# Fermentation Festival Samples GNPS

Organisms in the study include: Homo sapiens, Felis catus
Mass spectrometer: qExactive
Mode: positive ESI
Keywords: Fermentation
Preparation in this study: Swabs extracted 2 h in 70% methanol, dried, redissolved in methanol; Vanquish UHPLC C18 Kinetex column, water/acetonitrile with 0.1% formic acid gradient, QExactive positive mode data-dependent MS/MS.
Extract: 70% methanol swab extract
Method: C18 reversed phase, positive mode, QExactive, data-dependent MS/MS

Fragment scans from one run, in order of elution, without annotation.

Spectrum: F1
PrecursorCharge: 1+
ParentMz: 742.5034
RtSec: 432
mz_values: [148.0037, 373.2825, 562.4434, 617.4849, 724.4963, 742.5065]
intensity_values: [5, 71, 22, 103, 131, 1000]

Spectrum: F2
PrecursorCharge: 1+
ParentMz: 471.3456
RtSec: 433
mz_values: [107.0857, 109.1014, 121.1012, 123.1171, 147.1166, 149.1322, 161.1325, 231.2100, 425.3396, 471.3464]
intensity_values: [237, 359, 390, 189, 229, 169, 337, 812, 175, 1000]

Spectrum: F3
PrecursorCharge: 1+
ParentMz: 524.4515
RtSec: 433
mz_values: [133.0859, 177.1116, 483.3448]
intensity_values: [1000, 171, 156]

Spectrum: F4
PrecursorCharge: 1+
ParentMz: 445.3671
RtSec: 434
mz_values: [107.0858, 109.1016, 145.1011, 173.0961, 269.1894, 287.2000, 391.3359, 409.3457, 427.3565, 445.3691]
intensity_values: [310, 347, 407, 308, 348, 366, 311, 699, 1000, 600]

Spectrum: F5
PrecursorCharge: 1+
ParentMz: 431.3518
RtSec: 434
mz_values: [107.0857, 109.1015, 121.1014, 135.1167, 149.1327, 163.1479, 177.1637, 275.2730, 287.2007, 413.3371]
intensity_values: [209, 247, 332, 577, 193, 357, 240, 1000, 184, 354]

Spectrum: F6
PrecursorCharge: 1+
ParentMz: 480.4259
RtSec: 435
mz_values: [133.0859, 151.0959, 177.1119, 223.1295, 224.1335, 239.1488]
intensity_values: [1000, 77, 116, 202, 127, 121]

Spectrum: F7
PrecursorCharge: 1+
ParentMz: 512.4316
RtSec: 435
mz_values: [110.0966, 120.0810, 121.0650, 126.0914, 138.0912, 139.0753, 156.1018, 174.1123, 494.4196, 512.4334]
intensity_values: [100, 94, 100, 238, 1000, 194, 735, 355, 661, 375]

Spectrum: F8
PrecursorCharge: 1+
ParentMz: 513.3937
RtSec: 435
mz_values: [121.1013, 163.1478, 175.1481, 189.1635, 191.1792, 201.1635, 203.1792, 217.1948, 263.2002, 393.3509]
intensity_values: [72, 74, 80, 441, 490, 101, 1000, 82, 76, 104]

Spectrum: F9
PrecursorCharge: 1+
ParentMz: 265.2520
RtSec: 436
mz_values: [107.0857, 109.1012, 111.1171, 121.1012, 123.1167, 135.1167, 149.1328, 163.1480, 247.2411, 265.2523]
intensity_values: [289, 480, 239, 564, 286, 559, 443, 222, 709, 1000]

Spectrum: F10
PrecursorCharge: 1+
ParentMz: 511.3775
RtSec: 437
mz_values: [119.0856, 133.1011, 147.1167, 161.1323, 175.1479, 187.1479, 189.1634, 201.1635, 203.1792, 391.3354]
intensity_values: [314, 411, 376, 342, 726, 569, 499, 593, 1000, 317]

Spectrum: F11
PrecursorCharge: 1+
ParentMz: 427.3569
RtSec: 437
mz_values: [107.0856, 109.1014, 121.1012, 123.1169, 135.1168, 149.1324, 163.1480, 205.1949, 409.3448, 427.3592]
intensity_values: [308, 1000, 611, 336, 402, 420, 238, 822, 343, 898]

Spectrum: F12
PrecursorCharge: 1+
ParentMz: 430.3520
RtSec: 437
mz_values: [109.1013, 111.1172, 115.0756, 123.1164, 125.0598, 137.1324, 143.0702, 253.2528]
intensity_values: [175, 74, 105, 124, 1000, 63, 574, 97]

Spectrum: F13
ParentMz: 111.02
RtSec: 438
mz_values: [102.9565]
intensity_values: [1000]

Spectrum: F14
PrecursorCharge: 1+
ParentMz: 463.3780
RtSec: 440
mz_values: [109.1017, 123.1168, 145.1009, 147.1168, 159.1165, 241.1943, 381.3513, 399.3617, 409.3460, 427.3578]
intensity_values: [193, 161, 227, 225, 219, 212, 1000, 394, 408, 433]

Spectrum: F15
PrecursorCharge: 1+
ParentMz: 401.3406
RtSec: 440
mz_values: [107.0857, 109.1014, 123.1170, 135.1169, 159.1168, 175.1117, 291.2679, 365.3196, 383.3299, 401.3408]
intensity_values: [57, 87, 55, 60, 61, 115, 680, 146, 265, 1000]

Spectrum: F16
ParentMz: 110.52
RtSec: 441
mz_values: [102.9566]
intensity_values: [1000]

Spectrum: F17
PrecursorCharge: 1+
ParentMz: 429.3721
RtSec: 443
mz_values: [109.1017, 145.1009, 147.1165, 157.1012, 159.1167, 253.1951, 271.2044, 393.3511, 411.3625, 429.3769]
intensity_values: [331, 278, 323, 290, 310, 297, 286, 1000, 725, 372]

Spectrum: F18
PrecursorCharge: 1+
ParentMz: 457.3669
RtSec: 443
mz_values: [137.1324, 175.1481, 221.1534, 243.2103, 301.2157, 303.2310, 393.3508, 411.3618, 421.3455, 439.3565]
intensity_values: [299, 165, 119, 355, 247, 121, 142, 399, 125, 1000]

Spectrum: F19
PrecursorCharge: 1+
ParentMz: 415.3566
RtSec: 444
mz_values: [107.0859, 109.1014, 121.1014, 123.1170, 133.1010, 135.1169, 149.1322, 379.3346, 397.3468, 415.3578]
intensity_values: [469, 265, 253, 240, 243, 266, 212, 473, 695, 1000]

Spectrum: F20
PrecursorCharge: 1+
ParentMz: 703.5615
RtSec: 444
mz_values: [137.0686, 184.0733, 373.2837, 374.2653, 391.2923, 589.4802, 685.5526, 686.5281, 703.5570]
intensity_values: [1000, 941, 98, 91, 230, 305, 84, 95, 259]

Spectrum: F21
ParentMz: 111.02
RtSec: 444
mz_values: [102.9563, 106.0152]
intensity_values: [901, 1000]

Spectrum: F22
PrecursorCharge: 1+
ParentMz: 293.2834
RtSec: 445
mz_values: [107.0859, 109.1012, 121.1013, 135.1168, 149.1325, 151.1116, 163.1481, 177.1634, 275.1997, 293.2831]
intensity_values: [383, 258, 374, 1000, 317, 416, 311, 151, 126, 110]

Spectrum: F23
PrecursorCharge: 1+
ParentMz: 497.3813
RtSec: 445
mz_values: [107.0862, 109.1013, 121.1015, 125.0963, 135.1165, 142.0746, 175.0959, 195.1015, 232.1462, 456.3502]
intensity_values: [686, 1000, 741, 983, 564, 542, 685, 634, 549, 984]

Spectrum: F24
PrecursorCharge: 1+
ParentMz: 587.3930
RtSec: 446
mz_values: [393.3510, 411.3616, 587.3888]
intensity_values: [57, 1000, 285]

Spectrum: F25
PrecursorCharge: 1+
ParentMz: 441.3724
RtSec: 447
mz_values: [107.0858, 109.1014, 121.1013, 123.1169, 147.1167, 149.1324, 203.1793, 205.1586, 217.1947, 423.3620]
intensity_values: [278, 605, 374, 336, 254, 296, 1000, 354, 322, 438]

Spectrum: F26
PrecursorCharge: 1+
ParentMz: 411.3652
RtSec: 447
mz_values: [109.0650, 109.1014, 123.1168, 133.1010, 135.1170, 147.1165, 157.1012, 161.1325, 393.3531, 411.3678]
intensity_values: [414, 460, 269, 270, 248, 206, 269, 197, 433, 1000]

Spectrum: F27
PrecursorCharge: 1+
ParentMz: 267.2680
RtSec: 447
mz_values: [109.1014, 111.1169, 123.1168, 137.1323]
intensity_values: [1000, 237, 421, 76]

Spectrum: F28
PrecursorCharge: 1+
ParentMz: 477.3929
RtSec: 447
mz_values: [107.0857, 109.1014, 121.1013, 135.1167, 145.1014, 147.1169, 159.1166, 189.1638, 221.1142, 427.3575]
intensity_values: [738, 1000, 950, 580, 795, 777, 585, 682, 679, 825]

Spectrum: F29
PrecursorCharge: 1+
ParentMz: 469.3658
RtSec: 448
mz_values: [109.1015, 123.1169, 137.1323, 171.1164, 173.1323, 179.1794, 201.1635, 351.3043, 409.3470, 469.3661]
intensity_values: [146, 147, 378, 64, 99, 63, 76, 95, 159, 1000]

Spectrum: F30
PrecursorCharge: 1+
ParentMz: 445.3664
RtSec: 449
mz_values: [107.0857, 109.1014, 121.1012, 135.1168, 145.1010, 147.1167, 269.1896, 287.2000, 409.3462, 427.3566]
intensity_values: [623, 763, 517, 491, 575, 525, 541, 1000, 707, 1000]

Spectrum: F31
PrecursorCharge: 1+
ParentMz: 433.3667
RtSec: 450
mz_values: [107.0858, 121.0647, 161.0959, 339.3045, 355.3373, 357.3142, 379.3357, 397.3467, 415.3571, 433.3681]
intensity_values: [203, 437, 247, 264, 294, 210, 231, 516, 1000, 196]

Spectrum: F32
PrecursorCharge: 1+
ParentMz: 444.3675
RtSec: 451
mz_values: [109.1014, 111.1170, 113.0599, 115.0755, 123.1168, 125.0597, 137.1323, 143.0701, 267.2678]
intensity_values: [164, 70, 42, 86, 84, 1000, 55, 675, 86]

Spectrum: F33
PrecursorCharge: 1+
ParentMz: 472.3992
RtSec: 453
mz_values: [107.0859, 109.1014, 111.0807, 113.0600, 123.1168, 135.0803, 153.0908, 454.3369]
intensity_values: [81, 55, 1000, 224, 92, 588, 584, 154]

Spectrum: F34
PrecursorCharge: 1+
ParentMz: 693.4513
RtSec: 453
mz_values: [125.0958, 189.1120, 211.0937, 227.1273, 249.1099, 437.2136, 483.3673, 505.3491, 693.4528]
intensity_values: [27, 42, 197, 107, 39, 222, 45, 410, 1000]

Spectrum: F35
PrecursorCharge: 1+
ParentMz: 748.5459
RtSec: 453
mz_values: [115.0867, 223.0746, 333.2890, 351.3000, 369.3110, 458.3040, 459.2889, 476.3150, 477.2982]
intensity_values: [1000, 77, 114, 269, 76, 45, 85, 48, 83]

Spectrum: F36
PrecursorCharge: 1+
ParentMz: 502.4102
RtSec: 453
mz_values: [109.1014, 119.0857, 137.0958, 155.1065, 173.1171, 229.1431, 239.2366, 313.2731, 461.3372, 467.3726]
intensity_values: [719, 62, 72, 253, 379, 647, 96, 1000, 82, 496]

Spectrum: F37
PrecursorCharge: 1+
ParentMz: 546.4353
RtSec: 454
mz_values: [107.0860, 109.1015, 125.0961, 135.0803, 171.1013, 189.1120, 227.1273, 245.1380, 341.3044, 511.3987]
intensity_values: [102, 42, 330, 49, 218, 624, 1000, 637, 923, 264]

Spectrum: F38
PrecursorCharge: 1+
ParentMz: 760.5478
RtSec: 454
mz_values: [115.0868, 184.0733, 223.0748, 333.2890, 351.3006, 459.2890]
intensity_values: [1000, 491, 90, 126, 201, 81]

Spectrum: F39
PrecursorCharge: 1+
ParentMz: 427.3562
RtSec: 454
mz_values: [109.1015, 123.1170, 125.0598, 145.1011, 147.1166, 159.1166, 161.1322, 381.3514, 409.3453, 427.3569]
intensity_values: [342, 293, 438, 323, 345, 386, 237, 797, 417, 1000]

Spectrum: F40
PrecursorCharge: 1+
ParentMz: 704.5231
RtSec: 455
mz_values: [115.0867, 223.0744, 237.2207, 240.1008, 333.2894, 351.3000, 369.3104, 459.2878, 476.3144, 477.2985]
intensity_values: [1000, 83, 44, 56, 152, 266, 109, 94, 55, 118]

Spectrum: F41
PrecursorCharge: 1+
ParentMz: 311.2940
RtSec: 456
mz_values: [107.0859, 109.1014, 121.1013, 125.0963, 135.1168, 139.1114, 149.1323, 163.1480, 209.1170, 237.1116]
intensity_values: [460, 455, 836, 439, 1000, 410, 797, 518, 691, 631]

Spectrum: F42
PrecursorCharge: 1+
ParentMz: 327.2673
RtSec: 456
mz_values: [107.0857, 109.1014, 119.0856, 121.1013, 133.1011, 147.1167, 175.1478, 205.1585, 241.1942, 327.2684]
intensity_values: [655, 941, 379, 937, 518, 346, 533, 502, 420, 1000]

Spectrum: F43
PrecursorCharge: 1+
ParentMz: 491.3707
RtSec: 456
mz_values: [117.0913, 189.0910, 235.1301, 319.2250, 491.3680]
intensity_values: [61, 221, 1000, 49, 682]

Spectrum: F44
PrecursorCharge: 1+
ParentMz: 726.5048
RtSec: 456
mz_values: [137.0683, 148.0037, 373.2818, 391.2923, 516.3076, 601.4905]
intensity_values: [44, 167, 342, 466, 45, 1000]

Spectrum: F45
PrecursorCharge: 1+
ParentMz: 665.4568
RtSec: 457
mz_values: [125.0964, 183.0988, 211.0939, 227.1276, 249.1088, 409.2177, 455.3720, 477.3548, 505.3494, 665.4598]
intensity_values: [42, 36, 148, 60, 28, 216, 55, 218, 168, 1000]

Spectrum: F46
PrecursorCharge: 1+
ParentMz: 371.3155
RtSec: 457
mz_values: [101.0601, 111.0443, 129.0546, 147.0650]
intensity_values: [581, 820, 1000, 465]

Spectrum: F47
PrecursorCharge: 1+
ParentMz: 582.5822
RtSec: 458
mz_values: [280.2994, 282.3151, 284.2943, 310.3100, 328.3205]
intensity_values: [50, 100, 209, 264, 1000]

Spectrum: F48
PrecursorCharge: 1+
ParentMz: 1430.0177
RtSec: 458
mz_values: [115.0868, 148.0036, 373.2821, 391.2924, 392.2961, 516.3076, 601.4908, 602.4941, 726.5046, 727.5109]
intensity_values: [78, 86, 135, 322, 140, 118, 1000, 764, 78, 56]

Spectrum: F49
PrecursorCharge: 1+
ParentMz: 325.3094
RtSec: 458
mz_values: [107.0856, 109.1014, 121.1012, 125.0961, 135.1167, 139.1115, 149.1324, 153.1272, 163.1479, 177.1635]
intensity_values: [627, 777, 751, 752, 889, 875, 1000, 626, 730, 583]

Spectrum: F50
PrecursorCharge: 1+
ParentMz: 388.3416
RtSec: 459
mz_values: [101.0600, 111.0443, 129.0546, 147.0650]
intensity_values: [345, 567, 1000, 512]

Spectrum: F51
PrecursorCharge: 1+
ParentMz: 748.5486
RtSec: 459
mz_values: [115.0868, 223.0745, 333.2895, 351.3001, 459.2878, 476.3144, 477.2984, 520.2787]
intensity_values: [1000, 79, 118, 215, 112, 50, 53, 79]

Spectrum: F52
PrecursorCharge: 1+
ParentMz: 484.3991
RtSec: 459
mz_values: [101.0600, 113.0599, 129.0547, 133.1011, 147.1167, 151.1116, 157.1011, 175.1115, 193.1222, 211.1326]
intensity_values: [515, 434, 218, 621, 303, 169, 210, 890, 1000, 515]

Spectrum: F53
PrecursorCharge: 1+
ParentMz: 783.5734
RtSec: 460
mz_values: [184.0720, 301.1399, 393.2965, 413.2654, 783.5790]
intensity_values: [79, 141, 1000, 446, 174]

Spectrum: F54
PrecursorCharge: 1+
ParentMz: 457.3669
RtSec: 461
mz_values: [107.0858, 109.1014, 121.1013, 135.1167, 161.1322, 311.2731, 405.3505, 423.3619, 439.3578, 457.3658]
intensity_values: [541, 742, 597, 374, 397, 437, 453, 1000, 385, 892]

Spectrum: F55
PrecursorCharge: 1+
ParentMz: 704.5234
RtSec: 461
mz_values: [115.0868, 223.0744, 237.2210, 240.1010, 333.2894, 351.3000, 369.3107, 459.2881, 476.3129, 477.2984]
intensity_values: [1000, 78, 58, 53, 169, 292, 112, 103, 56, 133]

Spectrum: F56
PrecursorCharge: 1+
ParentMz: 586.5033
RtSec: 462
mz_values: [109.1014, 121.1015, 125.0959, 133.1012, 135.1169, 151.1115, 161.1325, 189.1122, 277.2159, 295.2255]
intensity_values: [317, 193, 257, 184, 154, 181, 209, 154, 1000, 398]

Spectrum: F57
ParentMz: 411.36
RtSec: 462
mz_values: [109.1014, 145.1011, 147.1168, 157.1011, 159.1166, 199.1483, 211.1479, 253.1948, 393.3513, 411.3647]
intensity_values: [181, 124, 123, 358, 282, 123, 175, 188, 1000, 949]

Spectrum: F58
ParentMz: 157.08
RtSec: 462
mz_values: [111.0807, 115.9643, 133.9747, 139.1117, 157.0836]
intensity_values: [40, 1000, 206, 40, 322]

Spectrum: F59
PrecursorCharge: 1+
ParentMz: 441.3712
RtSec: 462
mz_values: [107.0857, 109.1015, 121.1014, 123.1169, 135.1165, 149.1326, 191.1795, 205.1952, 423.3612, 441.3760]
intensity_values: [390, 785, 637, 410, 532, 463, 364, 391, 613, 1000]

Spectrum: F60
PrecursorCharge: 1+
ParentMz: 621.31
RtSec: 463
mz_values: [215.1428, 223.0516, 241.0623, 271.2052, 279.1140, 397.0598, 433.1536, 453.1219, 509.1845, 621.3090]
intensity_values: [191, 1000, 143, 312, 527, 231, 174, 689, 685, 208]
